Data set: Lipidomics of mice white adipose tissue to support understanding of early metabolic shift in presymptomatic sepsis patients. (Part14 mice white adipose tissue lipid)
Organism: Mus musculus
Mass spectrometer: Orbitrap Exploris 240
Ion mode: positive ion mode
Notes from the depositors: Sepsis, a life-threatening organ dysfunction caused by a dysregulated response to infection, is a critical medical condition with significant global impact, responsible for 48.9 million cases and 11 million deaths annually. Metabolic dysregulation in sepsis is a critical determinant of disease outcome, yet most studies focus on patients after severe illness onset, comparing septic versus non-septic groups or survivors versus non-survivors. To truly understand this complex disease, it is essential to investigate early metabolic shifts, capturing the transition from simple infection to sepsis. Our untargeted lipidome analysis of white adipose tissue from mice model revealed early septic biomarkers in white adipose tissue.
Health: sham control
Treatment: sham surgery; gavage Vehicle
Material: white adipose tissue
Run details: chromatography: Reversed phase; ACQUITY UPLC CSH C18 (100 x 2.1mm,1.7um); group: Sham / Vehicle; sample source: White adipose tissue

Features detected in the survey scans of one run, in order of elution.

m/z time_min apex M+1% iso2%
581.229 4.73 8.3e5 60 -
535.170 4.74 5.8e5 - -
268.978 4.77 2.1e6 - -
817.259 4.78 2.8e6 - -
389.112 4.78 2.6e6 - -
519.139 4.78 2.5e6 - -
281.052 4.78 1.5e6 - -
429.089 4.79 2.9e6 46 -
223.064 4.79 2.6e6 - -
285.010 4.79 1.9e6 - -
227.450 4.79 1.7e6 - -
503.107 4.80 2.3e6 - -
297.082 4.80 2.3e6 - -
390.113 4.80 1.9e6 - -
778.352 4.80 1.8e6 - -
761.211 4.80 1.6e6 - -
225.043 4.81 2.1e6 - -
790.248 4.82 2.6e6 74 72
705.212 4.84 6.6e5 49 -
703.214 4.85 1.7e6 - -
698.499 4.85 9.5e5 - -
653.442 4.85 6.7e5 - -
629.195 4.85 5.5e5 - -
376.314 4.87 1.6e6 42 -
389.397 4.87 3.3e5 - -
580.228 4.87 3.0e5 - -
751.619 4.89 2.3e6 55 15
557.152 4.89 3.3e5 52 -
448.118 4.89 2.4e5 - -
573.126 4.90 6.6e5 60 43
912.196 4.90 6.1e5 55 73
875.987 4.91 2.3e5 - -
745.154 4.95 2.3e6 69 46
804.226 4.95 6.3e5 72 52
788.197 4.95 2.9e5 66 -
895.000 4.95 2.5e5 - -
304.300 4.95 2.4e5 - -
790.211 4.96 3.2e6 70 53
783.110 4.96 1.2e6 73 70
645.476 4.97 1.3e6 73 -
430.653 4.97 5.5e5 75 -
818.239 4.97 3.8e5 - -
752.545 4.98 3.7e5 44 -
730.245 4.98 2.4e5 72 54
836.199 5.00 2.5e6 77 65
696.483 5.00 2.7e5 47 -
519.139 5.03 1.7e6 50 30
503.108 5.03 8.7e5 51 29
624.255 5.04 4.1e5 57 35
754.539 5.05 3.1e5 51 -
864.232 5.05 3.0e5 73 -
818.241 5.08 5.3e5 70 -
656.190 5.08 3.0e5 56 44
912.197 5.11 4.1e5 86 66
822.146 5.13 4.4e5 78 71
566.212 5.14 5.5e5 49 31
972.164 5.14 5.4e5 90 83
429.373 5.15 7.6e5 41 8
469.365 5.15 3.3e5 - -
675.544 5.15 2.5e5 43 -
595.137 5.17 5.5e5 57 41
700.253 5.17 2.6e5 60 43
535.170 5.19 8.3e5 55 36
684.455 5.19 3.1e5 45 -
552.197 5.21 4.7e5 53 17
926.249 5.24 7.6e5 85 81
383.331 5.24 4.3e5 29 -
672.454 5.24 2.3e5 56 -
645.476 5.25 3.4e5 74 -
714.214 5.28 2.4e5 64 64
669.155 5.29 1.4e6 64 46
1036.256 5.31 2.5e5 66 -
1007.301 5.32 2.8e5 92 -
1026.227 5.32 2.3e5 90 108
783.110 5.33 2.7e6 70 66
780.554 5.33 1.4e6 45 11
818.241 5.33 1.3e6 68 60
767.135 5.34 2.2e6 69 58
746.154 5.34 5.2e5 67 39
788.196 5.34 2.7e5 76 -
745.154 5.35 5.4e5 - -
447.117 5.35 3.2e5 29 -
701.559 5.36 1.6e6 44 -
462.147 5.36 1.4e6 40 23
445.120 5.36 1.2e6 - -
612.200 5.36 6.3e5 59 49
673.168 5.36 2.7e5 - -
746.260 5.41 2.3e5 - -
933.694 5.41 2.3e5 - -
854.569 5.43 5.8e5 58 -
426.431 5.43 5.1e5 27 -
357.067 5.43 2.8e5 - -
926.249 5.44 5.5e5 - -
446.121 5.44 5.1e5 - -
712.292 5.45 1.2e6 72 58
671.183 5.45 7.9e5 - -
672.179 5.45 6.6e5 - -
927.251 5.45 5.4e5 88 52
299.062 5.45 5.2e5 29 -
697.253 5.45 4.7e5 - -
577.126 5.45 4.7e5 - -
819.280 5.45 2.7e5 83 -
429.089 5.45 2.3e5 - -
202.078 5.46 3.0e6 15 -
355.070 5.46 1.8e6 24 -
940.229 5.46 1.1e6 - -
726.305 5.46 9.3e5 55 43
968.260 5.46 8.5e5 70 78
691.171 5.46 8.4e5 66 55
611.364 5.46 6.1e5 53 -
805.265 5.46 6.0e5 - -
804.265 5.46 5.7e5 - -
578.127 5.46 3.7e5 53 -
671.339 5.46 3.3e5 63 -
684.257 5.46 3.1e5 64 -
705.029 5.46 3.0e5 - -
268.978 5.46 2.9e5 - -
228.105 5.46 2.8e5 - -
933.127 5.46 2.5e5 88 96
684.454 5.47 1.4e6 52 15
941.230 5.47 1.0e6 76 58
832.294 5.47 6.1e5 78 62
203.086 5.47 6.0e5 - -
711.268 5.47 5.2e5 - -
806.262 5.47 5.0e5 54 -
954.242 5.47 4.4e5 82 61
1001.269 5.47 3.4e5 - -
239.103 5.47 3.2e5 - -
656.423 5.47 3.1e5 - -
675.199 5.47 2.8e5 - -
610.184 5.47 2.3e5 - -
716.229 5.49 1.7e6 56 48
837.620 5.49 5.9e5 48 26
419.314 5.49 3.1e5 57 -
1000.268 5.49 2.3e5 - -
704.522 5.49 2.2e5 - -
744.260 5.50 3.6e5 - -
745.262 5.50 3.3e5 - -
383.331 5.51 1.2e6 36 -
1034.798 5.57 3.9e5 61 27
972.164 5.57 3.1e5 - -
517.903 5.58 1.6e6 70 -
818.242 5.58 8.8e5 73 62
741.195 5.58 5.4e5 70 58
973.164 5.58 3.0e5 83 55
345.604 5.58 2.5e5 57 -
754.538 5.58 2.5e5 56 -
1028.226 5.58 2.2e5 87 71
804.227 5.59 1.2e6 72 61
767.135 5.59 9.2e5 75 63
783.110 5.59 9.0e5 72 67
745.154 5.59 5.9e5 75 65
790.212 5.60 3.0e6 68 55
926.252 5.66 3.8e5 88 79
788.269 5.67 5.2e5 80 59
933.127 5.69 3.7e5 84 81
612.200 5.70 7.7e5 56 41
877.161 5.70 3.1e5 85 80
919.150 5.70 2.4e5 65 27
940.228 5.71 1.7e6 88 76
968.260 5.71 1.3e6 91 89
954.243 5.71 5.6e5 90 85
830.569 5.72 1.1e6 62 21
917.147 5.73 3.1e5 78 -
754.562 5.76 7.8e5 44 -
698.499 5.76 5.7e5 47 -
714.214 5.78 1.7e6 66 53
202.078 5.78 1.5e6 13 -
687.122 5.78 3.1e5 - -
670.157 5.78 2.5e5 - -
780.553 5.79 8.5e5 52 -
669.156 5.79 3.3e5 - -
203.086 5.79 2.9e5 - -
801.161 5.80 5.3e5 68 54
728.231 5.80 4.5e5 58 45
878.249 5.80 3.2e5 78 60
707.112 5.80 2.5e5 57 63
671.157 5.80 2.4e5 - -
822.148 5.80 2.2e5 - -
730.538 5.81 1.7e6 44 14
864.231 5.81 6.6e5 85 75
858.130 5.81 2.8e5 76 -
857.129 5.81 2.4e5 - -
787.065 5.86 2.6e5 68 -
525.046 5.87 3.7e5 82 -
968.260 5.88 2.9e6 87 78
940.228 5.88 2.5e6 82 76
954.244 5.88 9.2e5 83 77
933.127 5.88 6.1e5 79 78
877.160 5.88 3.8e5 73 -
917.148 5.88 3.4e5 91 97
788.269 5.90 3.1e5 72 60
787.566 5.90 2.2e5 - -
371.101 5.91 2.9e6 29 16
654.247 5.91 2.0e6 61 43
445.120 5.91 9.5e5 43 30
355.070 5.91 4.5e5 34 17
668.263 5.91 4.2e5 56 -
648.147 5.91 3.0e5 - -
689.560 5.92 6.8e5 43 12
647.144 5.92 4.1e5 - -
649.144 5.92 2.5e5 44 -
832.294 5.93 4.0e5 75 54
804.266 5.93 3.4e5 77 61
517.902 5.94 5.9e5 71 -
741.195 5.94 2.9e5 - -
402.349 5.96 1.3e6 30 -
424.331 5.96 2.7e5 28 -
475.439 5.96 2.3e5 36 -
385.347 6.01 5.7e5 30 -
804.226 6.01 5.5e5 74 54
783.110 6.01 4.2e5 74 63
818.239 6.01 3.5e5 74 59
745.154 6.01 3.0e5 - -
790.212 6.02 1.5e6 70 51
698.274 6.02 2.8e5 59 45
746.153 6.02 2.3e5 - -
577.127 6.03 2.2e5 55 37
429.373 6.05 3.1e5 - -
972.164 6.06 3.2e5 84 77
723.143 6.12 8.3e5 70 -
730.245 6.12 5.2e5 40 85
686.186 6.13 2.8e6 - -
595.136 6.13 1.9e6 - -
596.137 6.13 1.2e6 - -
597.135 6.13 9.8e5 48 -
780.553 6.13 6.3e5 - -
788.521 6.13 4.6e5 - -
628.191 6.13 3.5e5 - -
687.185 6.14 2.1e6 55 20
212.816 6.17 1.2e6 - -
240.096 6.17 7.1e5 - -
853.165 6.18 2.9e6 - -
285.010 6.18 2.5e6 - -
445.120 6.18 1.9e6 - -
308.026 6.18 1.2e6 - -
820.213 6.18 1.0e6 - -
212.810 6.18 8.9e5 - -
212.559 6.18 8.0e5 - -
371.101 6.20 2.9e6 28 -
268.978 6.20 2.7e6 - -
853.357 6.20 2.6e6 - -
864.266 6.20 2.4e6 - -
865.267 6.20 2.4e6 68 31
429.089 6.20 2.1e6 - -
225.043 6.20 2.1e6 - -
212.566 6.20 1.8e6 - -
901.261 6.20 1.2e6 76 -
227.452 6.20 1.1e6 - -
227.022 6.20 1.0e6 - -
463.130 6.20 9.8e5 - -
213.315 6.20 8.2e5 - -
341.019 6.20 7.1e5 - -
227.448 6.21 1.1e6 - -
835.229 6.21 9.7e5 - -
266.999 6.21 6.3e5 - -
853.141 6.22 3.0e6 - -
857.203 6.22 2.3e6 64 48
891.277 6.22 2.2e6 - -
213.065 6.22 1.2e6 - -
223.064 6.22 1.2e6 - -
213.060 6.22 8.4e5 - -
876.177 6.23 1.1e6 - -
281.051 6.23 8.6e5 - -
240.096 6.26 5.6e5 - -
670.241 6.26 5.1e5 - -
564.251 6.27 1.6e6 44 -
582.473 6.28 1.9e6 38 -
719.571 6.28 3.7e5 - -
519.139 6.29 1.0e6 51 34
554.176 6.29 5.8e5 - -
609.189 6.30 6.0e5 - -
610.188 6.30 4.0e5 - -
758.559 6.30 3.5e5 - -
611.188 6.30 3.0e5 - -
654.247 6.31 5.8e5 57 45
428.364 6.32 3.5e5 - -
780.230 6.34 2.8e5 - -
723.143 6.35 3.0e6 66 59
744.260 6.35 2.8e6 67 46
707.169 6.35 1.2e6 60 43
578.478 6.35 7.5e5 33 -
579.106 6.35 7.4e5 45 -
563.074 6.35 6.9e5 - -
758.276 6.35 6.7e5 72 46
564.075 6.35 4.1e5 - -
565.073 6.35 3.0e5 34 -
475.003 6.35 2.8e5 39 -
728.231 6.36 3.7e5 75 -
583.434 6.37 2.5e5 - -
819.173 6.38 1.2e6 75 56
969.260 6.38 4.9e5 88 56
716.230 6.38 4.2e5 70 45
802.163 6.38 3.0e5 79 46
956.242 6.38 2.3e5 47 -
864.228 6.39 1.6e6 82 71
912.197 6.39 1.6e6 90 83
726.531 6.39 1.0e6 46 -
940.229 6.39 6.0e5 92 92
804.551 6.40 6.4e5 57 -
628.193 6.40 4.1e5 44 39
801.160 6.40 3.6e5 - -
857.129 6.40 3.3e5 79 -
841.155 6.40 3.3e5 86 88
729.122 6.40 3.0e5 - -
450.431 6.41 7.0e5 47 -
968.260 6.41 5.8e5 - -
740.547 6.41 4.7e5 53 -
681.470 6.41 3.5e5 43 -
954.242 6.41 2.5e5 79 -
986.216 6.43 4.5e5 86 85
730.208 6.43 3.3e5 74 33
560.903 6.46 3.4e5 67 -
989.215 6.46 2.4e5 59 -
714.507 6.48 6.2e5 44 18
519.139 6.50 5.3e5 - -
522.151 6.50 4.1e5 50 28
647.144 6.51 2.4e5 56 54
760.201 6.52 1.2e6 - -
761.201 6.52 9.4e5 77 33
654.247 6.52 7.8e5 68 41
892.257 6.53 4.9e5 90 76
788.232 6.53 2.7e5 80 -
521.137 6.54 2.4e5 - -
841.196 6.55 3.0e5 39 -
593.158 6.56 5.2e5 51 -
520.139 6.56 2.9e5 - -
764.523 6.58 5.9e5 - -
728.140 6.58 5.1e5 41 -
727.234 6.58 3.0e5 - -
762.274 6.58 2.5e5 - -
758.276 6.59 2.4e6 70 51
651.145 6.59 2.0e6 - -
579.106 6.59 1.5e6 55 39
653.145 6.59 9.9e5 44 18
769.140 6.59 5.7e5 64 49
716.229 6.60 1.4e6 55 39
655.195 6.60 6.8e5 53 36
703.150 6.60 4.4e5 55 -
966.261 6.60 3.6e5 - -
791.122 6.60 2.2e5 - -
202.078 6.61 2.0e6 13 -
728.230 6.61 1.9e6 64 -
727.140 6.61 1.0e6 - -
684.203 6.61 3.8e5 - -
563.074 6.62 2.1e6 53 35
652.146 6.62 1.1e6 - -
475.004 6.62 6.2e5 39 -
612.163 6.62 4.8e5 54 -
746.221 6.62 2.7e5 52 62
203.086 6.63 4.0e5 - -
439.997 6.63 2.9e5 - -
832.584 6.65 8.0e5 55 -
376.396 6.65 6.3e5 35 -
912.197 6.66 1.9e6 85 77
971.260 6.66 2.7e5 - -
742.561 6.67 2.2e6 46 -
659.491 6.67 5.6e5 93 -
682.526 6.67 2.8e5 - -
569.541 6.67 2.6e5 - -
440.332 6.67 2.5e5 - -
756.554 6.68 2.0e6 41 -
764.541 6.68 7.6e5 47 19
758.583 6.68 5.1e5 - -
590.478 6.68 3.2e5 43 -
650.536 6.69 4.0e5 43 -
353.269 6.69 3.8e5 - -
655.491 6.69 3.3e5 50 -
714.506 6.69 3.2e5 42 -
834.588 6.69 3.0e5 38 -
780.510 6.69 3.0e5 53 -
566.479 6.69 2.9e5 47 -
790.537 6.70 4.3e5 58 -
371.241 6.70 3.3e5 - -
331.248 6.72 2.6e5 - -
986.216 6.73 3.2e5 76 79
371.264 6.74 1.5e6 52 -
578.478 6.75 6.1e5 34 -
765.525 6.75 2.5e5 - -
722.548 6.76 9.3e5 92 -
1000.268 6.76 5.6e5 97 106
696.497 6.76 2.8e5 - -
730.031 6.76 2.5e5 125 -
731.036 6.77 2.2e5 90 -
1406.142 6.78 4.0e5 88 34
704.497 6.78 2.6e5 - -
704.515 6.78 2.5e5 - -
802.491 6.78 2.3e5 77 -
725.557 6.79 3.2e6 40 9
685.566 6.79 2.3e5 - -
836.199 6.81 1.6e6 80 68
787.527 6.81 4.6e5 43 10
520.225 6.81 3.9e5 47 28
892.258 6.81 3.5e5 90 67
801.162 6.81 2.6e5 76 70
742.529 6.81 2.6e5 40 -
640.231 6.82 9.6e5 64 40
864.229 6.82 5.6e5 76 67
740.522 6.87 1.8e6 50 -
968.259 6.88 7.8e5 83 77
